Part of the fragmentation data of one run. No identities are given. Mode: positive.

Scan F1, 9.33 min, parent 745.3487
LARGE (>50%)	702.5971 726.3700 727.4872
MEDIUM (10-50%)	503.2841 504.4139 602.4825 685.4902 687.4774 688.4038 689.2988 701.4803 709.3091 728.5463
SMALL (<10%)	184.0732 660.2917 661.0099 668.7083 677.4668 678.6971 684.3263 686.5577 707.3093

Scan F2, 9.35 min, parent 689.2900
LARGE (>50%)	389.1459 577.1707 633.2333
MEDIUM (10-50%)	200.9889 333.0829 387.1486 388.1518 521.1077 576.1752 632.2379 689.2957
SMALL (<10%)	147.1167 198.9920 239.0465 245.0938 331.0855 332.0894 520.1137 575.1733 631.2328

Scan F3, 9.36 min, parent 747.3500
LARGE (>50%)	624.9296 730.3643
MEDIUM (10-50%)	612.9687 619.0670 619.8715 687.4798 688.4326 689.3881 690.3134 729.3038
SMALL (<10%)	273.7322 385.1365 426.9771 505.1971 642.6396 665.5201 677.3766 703.8312 704.7078 711.6832 715.7321 731.1424

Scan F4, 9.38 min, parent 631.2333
LARGE (>50%)	331.0858 575.1718
MEDIUM (10-50%)	198.9920 387.1483 519.1094 631.2342
SMALL (<10%)	239.0466 275.0234

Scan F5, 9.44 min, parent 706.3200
LARGE (>50%)	184.0727
MEDIUM (10-50%)	135.0768 172.8576 222.0658 277.8616 319.9017 340.2603 396.2774 415.2321 546.1002 702.2364

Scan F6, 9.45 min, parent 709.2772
LARGE (>50%)	709.2791
MEDIUM (10-50%)	651.3210
SMALL (<10%)	463.1637 659.2859 678.3517

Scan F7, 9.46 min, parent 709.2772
LARGE (>50%)	651.3010
MEDIUM (10-50%)	652.3353 659.3523
SMALL (<10%)	673.5547 678.3459 679.4496 691.4380

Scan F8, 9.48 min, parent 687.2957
LARGE (>50%)	387.1481 575.1714 631.2337
MEDIUM (10-50%)	198.9919 331.0856 519.1093 687.2964
SMALL (<10%)	147.1167 239.0464

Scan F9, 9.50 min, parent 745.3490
LARGE (>50%)	727.5591 728.5037
MEDIUM (10-50%)	503.2614 660.1694 684.7809 685.5967 686.5734 687.3864 689.4609 712.6402 726.8011
SMALL (<10%)	283.2140 485.4154 516.5381 517.4396 552.0325 661.0889 679.2251 703.5845 707.4045 709.2682 729.1851

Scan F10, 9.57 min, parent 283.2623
LARGE (>50%)	247.2006 265.2254 266.2310
MEDIUM (10-50%)	248.2069
SMALL (<10%)	95.1015 97.1292 109.0611 114.0266 123.1043 125.1019 128.1279 133.0417 135.0628 137.1035 142.1302 149.1806 163.1651 165.1439 167.1981 170.1244 177.1259 184.1400

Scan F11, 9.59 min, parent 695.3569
LARGE (>50%)	184.0205 637.1801
MEDIUM (10-50%)	184.9944 635.0682 659.2714 668.5322 677.4896
SMALL (<10%)	365.1108 437.3428 466.1786 510.2671 592.4406 610.1837 610.8906 615.1865 624.6812 633.6033 666.0585 678.8708 684.8671 686.2793 687.0386

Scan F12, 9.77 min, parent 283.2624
LARGE (>50%)	211.1204 266.2217
MEDIUM (10-50%)	227.2271 240.2762 247.2722 248.1875
SMALL (<10%)	81.0846 95.0798 133.0843 135.0870 136.1785 137.1629 149.1722 151.1130 177.2067 184.0985 193.0102 195.2212 212.1588 213.2393 237.2980 239.2096

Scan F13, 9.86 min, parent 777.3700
LARGE (>50%)	419.1740
MEDIUM (10-50%)	133.0858 719.3237
SMALL (<10%)	131.0682 177.1119 263.8479 324.2403 364.9875 378.2887 401.8040 557.0291 663.2644 677.3010 709.4511

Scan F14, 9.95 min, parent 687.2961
LARGE (>50%)	631.4350 632.3353
MEDIUM (10-50%)	576.6475
SMALL (<10%)	387.7128 388.7175 578.2797 579.1577

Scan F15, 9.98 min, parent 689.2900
LARGE (>50%)	389.1459 577.1705 633.2330
MEDIUM (10-50%)	200.9889 333.0829 388.1517 521.1071 576.1752 632.2375 689.2960
SMALL (<10%)	198.9920 239.0465 331.0856 332.0892 387.1485 520.1133 575.1726 631.2319

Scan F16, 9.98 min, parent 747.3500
LARGE (>50%)	688.3499 689.2892
MEDIUM (10-50%)	687.2925
SMALL (<10%)	739.0372

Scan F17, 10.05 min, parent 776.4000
LARGE (>50%)	689.2823
MEDIUM (10-50%)	687.3126 688.6317
SMALL (<10%)	309.2043 372.4156 523.0309 528.3809 569.4339 610.1633 633.3832 673.3492 716.0744 740.3277 759.4871

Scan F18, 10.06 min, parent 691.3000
LARGE (>50%)	634.3099 635.1437
MEDIUM (10-50%)	633.5610
SMALL (<10%)	390.1479 578.1742 579.1708

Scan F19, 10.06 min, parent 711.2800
LARGE (>50%)	710.4352 711.2883

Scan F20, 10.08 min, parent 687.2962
LARGE (>50%)	387.1482 575.1715 631.2339
MEDIUM (10-50%)	198.9919 331.0856 519.1093 687.2964
SMALL (<10%)	239.0464

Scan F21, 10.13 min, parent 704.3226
LARGE (>50%)	631.2338
MEDIUM (10-50%)	198.9926 387.1482 575.1691 687.2967
SMALL (<10%)	93.0823 159.9327 184.0730 231.1997 289.0822 331.0866 333.2328 379.3735 424.2755 556.0573 560.6465 601.0183 656.1185 678.8719

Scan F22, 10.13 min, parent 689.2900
LARGE (>50%)	389.1459 577.1707 633.2335
MEDIUM (10-50%)	200.9889 333.0829 388.1518 521.1071 576.1749 632.2379 689.2963
SMALL (<10%)	198.9921 239.0467 331.0856 332.0892 387.1487 520.1134 575.1738 631.2309

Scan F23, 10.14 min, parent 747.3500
LARGE (>50%)	689.2940
MEDIUM (10-50%)	687.2997 688.4308
SMALL (<10%)	300.3038 645.3668 690.5193 711.2490 729.5291

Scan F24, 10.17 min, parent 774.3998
LARGE (>50%)	687.2878
SMALL (<10%)	505.3730 565.5002 587.7921 626.5219 636.9616 671.2933 687.9943 689.3607 690.1940 692.5775 697.5794 701.8438 714.3555 715.5543 716.7565 738.2961 742.3891 753.4025 757.6078 762.7415 765.8653

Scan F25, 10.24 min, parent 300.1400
LARGE (>50%)	283.3015
MEDIUM (10-50%)	196.2446 216.0708 227.2470 258.2910 264.2282 282.2423
SMALL (<10%)	120.1173 167.8961 169.0636 187.2143 189.1557 194.8741 211.2219 225.1971 227.9210 233.0241 241.1968 245.1061 259.0278 268.2285 272.0865

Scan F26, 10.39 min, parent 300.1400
LARGE (>50%)	282.1600 283.2458
MEDIUM (10-50%)	118.0382 207.1746 215.1519 240.1680 241.1414 241.9556 243.2628 244.2019 262.0630 264.2878 284.0206
SMALL (<10%)	159.9415 168.9408 203.1789 214.0212 232.1658 245.1111 257.0184 258.1458 271.1635

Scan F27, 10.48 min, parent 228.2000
LARGE (>50%)	193.0953 211.1548
MEDIUM (10-50%)	175.1519 210.1958
SMALL (<10%)	97.1339 109.0686 129.1214 151.1443

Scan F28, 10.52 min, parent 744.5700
LARGE (>50%)	311.2939 312.2976
MEDIUM (10-50%)	133.0858 313.3007
SMALL (<10%)	90.0627 134.0893 184.0739

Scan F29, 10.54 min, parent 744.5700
LARGE (>50%)	726.5878 727.5678
MEDIUM (10-50%)	311.3376 312.3043 313.2980
SMALL (<10%)	444.3212

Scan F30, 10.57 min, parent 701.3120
LARGE (>50%)	387.1486 561.1562 589.1876 617.2195 645.2505
MEDIUM (10-50%)	198.9921 331.0860 505.0944 701.3126
SMALL (<10%)	147.1169 239.0467 245.0937 311.2946 312.2979 313.3009 401.2086 533.1256 673.2820

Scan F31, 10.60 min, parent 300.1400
LARGE (>50%)	283.2554
MEDIUM (10-50%)	168.0478 236.8631 240.1725 241.1355 242.0925 242.9910 255.2898 257.9701 265.2327 268.2661 282.1761
SMALL (<10%)	126.1684 141.0040 165.0368 173.1829 214.8626 226.1895 245.0050 254.1650 263.1838 272.1833

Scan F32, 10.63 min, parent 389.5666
LARGE (>50%)	371.4247 372.3425
MEDIUM (10-50%)	166.9734 179.1794 201.0889 270.0275 277.2863 303.9995 315.1551 327.1395 329.1661 334.6890 345.1544 365.3736 367.4337
SMALL (<10%)	137.1237 249.2868 267.2741 283.0817 298.1049 305.0821 346.0613

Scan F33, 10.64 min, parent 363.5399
LARGE (>50%)	90.1258
MEDIUM (10-50%)	97.9042 149.0236 178.0010 180.1162 199.1017 207.1737 222.8809 246.0060 275.0610

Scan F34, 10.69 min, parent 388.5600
LARGE (>50%)	296.3312
MEDIUM (10-50%)	91.0539 203.0985 385.2452
SMALL (<10%)	208.2096 241.9556 304.8996 341.3934

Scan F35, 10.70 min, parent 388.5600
LARGE (>50%)	371.3011
MEDIUM (10-50%)	330.9134 334.1141 370.2782
SMALL (<10%)	176.8832 199.0168 211.0028 228.1890 254.2267 268.1731 273.1983 302.7555 318.9180 326.2654 328.1761 335.3686 344.2046 346.9503 352.0381 352.9861 360.4037 380.0090

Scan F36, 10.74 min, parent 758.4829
LARGE (>50%)	726.4272 758.4736
MEDIUM (10-50%)	281.0739 457.2646 503.1855 625.5454 626.3373 670.1873 698.5000 700.5122 701.3909 702.3538 723.2297 725.3909 727.5302 740.3275 741.5819
SMALL (<10%)	458.2171 539.2813 673.9165 699.4019 743.0381

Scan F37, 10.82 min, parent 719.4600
LARGE (>50%)	607.2369
MEDIUM (10-50%)	184.0732 191.1428 192.1463 551.1747 663.2985
SMALL (<10%)	135.0804 185.0775 193.1491 719.4607

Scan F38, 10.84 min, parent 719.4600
LARGE (>50%)	702.4041
MEDIUM (10-50%)	646.3600 663.2883 701.4711
SMALL (<10%)	191.0938 192.1095 533.2101 534.1636 590.2380 607.2432 645.5032 661.3742

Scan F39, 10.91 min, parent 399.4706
LARGE (>50%)	115.0722
MEDIUM (10-50%)	213.0544 358.4443
SMALL (<10%)	199.0726 296.2939 311.2940 376.4558

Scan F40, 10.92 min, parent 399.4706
LARGE (>50%)	358.4384
MEDIUM (10-50%)	115.0605 299.1398
SMALL (<10%)	199.0532 255.2326 353.2423 376.3375 381.2643 382.2520

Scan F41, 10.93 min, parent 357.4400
LARGE (>50%)	265.3150 339.0691
MEDIUM (10-50%)	171.1732 255.2616 297.2677

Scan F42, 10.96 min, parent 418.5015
LARGE (>50%)	358.4448
MEDIUM (10-50%)	376.4556
SMALL (<10%)	377.4586

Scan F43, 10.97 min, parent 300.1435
LARGE (>50%)	282.2138 283.2627
MEDIUM (10-50%)	154.1263 168.1527 196.2329 225.1680 238.1698 240.3009 241.0739 242.1342 257.1317
SMALL (<10%)	93.1056 109.9605 129.0650 150.0130 194.1028 199.1929 205.2009 221.0253 227.0849 228.1851

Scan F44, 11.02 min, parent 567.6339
LARGE (>50%)	567.6346
MEDIUM (10-50%)	202.1024 234.1285 267.1609
SMALL (<10%)	174.1072 201.0960 203.1084 206.1335 216.0956 233.1222 235.1347 266.1548 268.1645

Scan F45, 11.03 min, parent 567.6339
LARGE (>50%)	567.6293
MEDIUM (10-50%)	267.1384
SMALL (<10%)	174.1674 201.1081 202.1046 203.1590 206.1299 216.0846 234.1221 235.1538 238.0670 266.2273 268.1469 502.6846 503.6566 506.7539 507.6106 509.3399 534.6379 535.7102 549.4256 550.5024

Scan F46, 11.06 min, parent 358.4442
LARGE (>50%)	358.4447
MEDIUM (10-50%)	357.4390
SMALL (<10%)	358.1487 358.1876 358.2910 358.3308 358.3557 358.3793

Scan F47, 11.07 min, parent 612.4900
LARGE (>50%)	311.2944 312.2978 313.3005
SMALL (<10%)	133.0859 134.0892

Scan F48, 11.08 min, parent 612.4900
LARGE (>50%)	595.4507
MEDIUM (10-50%)	311.3420 312.3108 313.2812 594.8124
SMALL (<10%)	594.0375

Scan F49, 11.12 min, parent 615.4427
LARGE (>50%)	615.4374
SMALL (<10%)	488.0908 598.4048

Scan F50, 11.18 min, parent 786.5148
LARGE (>50%)	533.1512 728.3883 769.4670
MEDIUM (10-50%)	311.2462 374.2779 501.1572 503.2686 568.3669 602.4178 649.7349 658.3229 679.3571 701.4932 723.5747 726.4099 727.4697 729.1891 730.2065 731.1008 744.2656 750.2482 768.2851

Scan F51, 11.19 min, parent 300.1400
LARGE (>50%)	240.1796 282.2396 283.2998
MEDIUM (10-50%)	127.1366 187.9410 210.0295 218.2249 239.2654 255.3198 264.2751 271.3181 281.2935
SMALL (<10%)	154.8289 200.0591 202.2028 226.1265 255.9450 265.2386 272.2495 280.3463

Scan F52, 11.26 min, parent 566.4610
LARGE (>50%)	549.4328
MEDIUM (10-50%)	311.3284 548.7685

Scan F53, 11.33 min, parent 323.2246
LARGE (>50%)	305.0757
MEDIUM (10-50%)	84.9844 168.9992 177.1648 199.1892 209.1335 245.0814 263.1002 265.2086 269.1158 280.0108 287.1656 291.3028 306.2155
SMALL (<10%)	109.1442 136.8679 175.1831 190.9236 249.2301 253.2732 307.1185 308.1585

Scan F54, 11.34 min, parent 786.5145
LARGE (>50%)	786.5071
MEDIUM (10-50%)	311.3156 533.2880 568.3037 635.1440 649.2325 679.2694 701.2613 726.5664 727.6631 728.6188 730.4240 741.4088 750.4125 768.3699 769.5157
SMALL (<10%)	503.3533 643.6698 704.4448 705.4219 723.5233 740.4931

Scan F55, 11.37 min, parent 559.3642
LARGE (>50%)	503.3098 541.2817 542.3351
MEDIUM (10-50%)	327.3151 371.2054 443.0397 447.2579 474.0072 488.2902 498.6523 499.2804 501.0034 512.2325 518.1889 523.2601 527.4128 550.1139
SMALL (<10%)	405.3079 504.3015 506.0679 515.5435 517.3613

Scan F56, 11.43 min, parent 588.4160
LARGE (>50%)	501.3331 503.2911 570.4200 571.4414
MEDIUM (10-50%)	313.1899 445.2698 462.0904 472.0989 482.3714 528.0702 529.2075 530.1400 531.2464 544.4560 545.4431 546.2880 551.3057 552.3379 553.2120 555.4312 569.4886 579.4815

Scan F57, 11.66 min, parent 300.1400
LARGE (>50%)	300.1443
MEDIUM (10-50%)	299.3137
SMALL (<10%)	300.0431 300.0746 300.1083 300.2315 300.2632 300.3123

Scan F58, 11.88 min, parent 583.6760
LARGE (>50%)	525.7300
MEDIUM (10-50%)	219.1858 413.4286 463.0860 499.0789 523.2165 524.0309 524.9889 547.4177 551.6555 565.4575 566.5888 575.2557
SMALL (<10%)	251.1535 254.2719 337.1775 355.8563 414.3849 453.3724 484.3813 500.5020 548.3723

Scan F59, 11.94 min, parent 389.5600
LARGE (>50%)	89.0667
SMALL (<10%)	90.1072

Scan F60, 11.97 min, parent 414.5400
LARGE (>50%)	115.0350
SMALL (<10%)	114.0555 301.0974 302.1707

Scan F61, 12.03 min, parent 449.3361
LARGE (>50%)	221.1425 417.3221 431.2955
MEDIUM (10-50%)	142.1863 239.2346 291.2195 389.0933 390.3365 391.3173 403.2913 408.4280 413.3455 421.4989 432.2398 440.9676
SMALL (<10%)	147.1439 151.0646 223.2488 290.2672 363.9570 393.2068 394.1370

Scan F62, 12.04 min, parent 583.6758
LARGE (>50%)	219.2450 517.4725 525.2237 565.3491 566.4234 567.4485
MEDIUM (10-50%)	371.1891 413.1042 453.2843 454.6970 476.4566 499.1985 522.6025 523.4257 524.2587 526.1737 527.2372 538.4019 547.2603 548.4089 551.3677 569.1719

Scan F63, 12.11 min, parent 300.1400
LARGE (>50%)	283.3145
MEDIUM (10-50%)	99.0154 106.0332 213.9820 214.7520 232.1728 240.2135 242.1380 245.2584 246.1991 264.2360 269.0976 272.1814 281.2717
SMALL (<10%)	126.0410 140.9577 151.1203 164.0921 215.8252 222.2088 243.2451 258.0878

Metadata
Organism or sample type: Homo sapiens
Instrument: LTQ Velos ETD
Preparation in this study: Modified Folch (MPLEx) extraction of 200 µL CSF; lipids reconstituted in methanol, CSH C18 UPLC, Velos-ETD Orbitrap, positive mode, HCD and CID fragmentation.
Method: lipidomics LC-MS/MS positive mode
Clinical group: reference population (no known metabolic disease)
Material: cerebrospinal fluid
Title: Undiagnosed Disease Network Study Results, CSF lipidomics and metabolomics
